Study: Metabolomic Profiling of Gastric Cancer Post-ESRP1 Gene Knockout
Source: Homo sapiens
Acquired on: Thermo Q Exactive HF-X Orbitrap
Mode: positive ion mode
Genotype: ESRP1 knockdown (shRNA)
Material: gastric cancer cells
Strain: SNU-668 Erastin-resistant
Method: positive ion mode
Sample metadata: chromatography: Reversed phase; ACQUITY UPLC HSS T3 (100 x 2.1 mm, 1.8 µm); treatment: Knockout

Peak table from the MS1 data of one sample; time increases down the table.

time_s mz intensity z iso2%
181 81.070 2.8e6 - -
181 540.282 1.5e6 2 -
181 620.222 7.8e5 - -
181 100.025 7.8e6 - -
181 462.234 1.7e6 - -
181 114.068 1.2e6 - -
181 321.599 1.1e6 - -
181 84.096 1.0e6 - -
182 110.009 1.4e7 - -
182 84.067 1.8e6 - -
182 344.227 9.6e5 - -
182 97.065 1.9e6 - -
182 461.983 1.9e6 2 -
182 615.642 1.1e6 3 -
182 336.227 7.9e5 - -
183 114.094 1.9e6 - -
183 114.074 9.5e6 - -
183 100.025 7.9e6 - -
183 82.014 6.0e6 - -
185 113.096 8.9e5 - -
185 102.092 9.6e6 - -
185 115.095 7.3e6 - -
185 682.329 9.8e5 2 -
185 262.118 7.9e5 - -
186 103.112 7.9e6 - -
186 358.196 2.0e6 - -
186 245.186 1.2e6 - -
186 356.253 9.1e5 - -
186 449.201 8.0e5 - -
186 95.044 4.3e6 1 -
186 81.070 2.7e6 - -
186 86.060 9.0e5 - -
187 110.009 1.3e7 - -
187 102.092 8.8e6 - -
187 100.025 7.8e6 - -
187 84.095 1.7e6 - -
187 172.097 1.6e6 - -
188 88.076 6.1e6 - -
189 114.074 9.2e6 - -
189 103.112 8.7e6 - -
189 100.025 7.9e6 - -
189 95.044 4.7e6 - -
190 110.009 1.3e7 - -
190 102.092 8.1e6 - -
191 156.057 1.8e6 - -
191 190.089 1.5e6 - -
191 353.205 2.7e6 2 -
191 74.033 1.6e6 - -
191 139.031 1.3e6 - -
192 563.609 1.4e6 3 -
192 102.092 7.9e6 - -
192 251.665 1.7e6 2 -
192 133.105 1.2e6 - -
192 448.721 1.2e6 2 -
193 88.076 6.2e6 - -
193 388.253 1.0e6 - -
193 73.532 1.0e7 - -
193 100.025 9.0e6 - -
193 82.014 6.7e6 - -
193 105.004 4.2e6 - -
193 86.097 4.1e6 1 -
193 74.033 1.6e6 - -
193 354.238 1.4e6 1 -
193 118.035 1.2e6 - -
193 265.154 1.2e6 - -
194 320.123 4.9e6 1 -
194 85.102 1.9e6 - -
194 160.133 1.0e6 - -
194 549.279 9.1e5 2 -
195 102.128 1.1e7 - -
195 114.074 8.9e6 - -
195 83.536 7.6e6 - -
195 90.526 3.8e6 - -
195 138.049 1.2e6 - -
195 252.175 8.2e5 - -
195 73.532 1.2e7 - -
195 450.760 8.7e5 2 -
196 486.255 1.2e6 - -
196 132.102 1.3e7 - -
196 74.033 1.7e6 - -
197 88.076 5.9e6 - -
197 102.092 9.4e6 - -
198 177.091 1.4e6 - -
198 532.260 7.2e6 1 6
198 95.044 4.8e6 - -
199 277.618 1.8e6 2 -
199 84.066 1.5e6 - -
199 100.025 9.1e6 - -
199 84.095 1.8e6 - -
199 446.259 1.1e6 - -
200 82.014 7.3e6 1 -
200 289.161 8.6e5 - -
200 503.962 1.2e6 3 -
200 258.115 9.9e5 - -
200 95.049 8.8e5 - -
201 114.074 9.1e6 - -
201 360.212 1.3e6 - -
201 433.247 7.7e5 - -
201 83.536 7.9e6 - -
201 74.033 1.7e6 - -
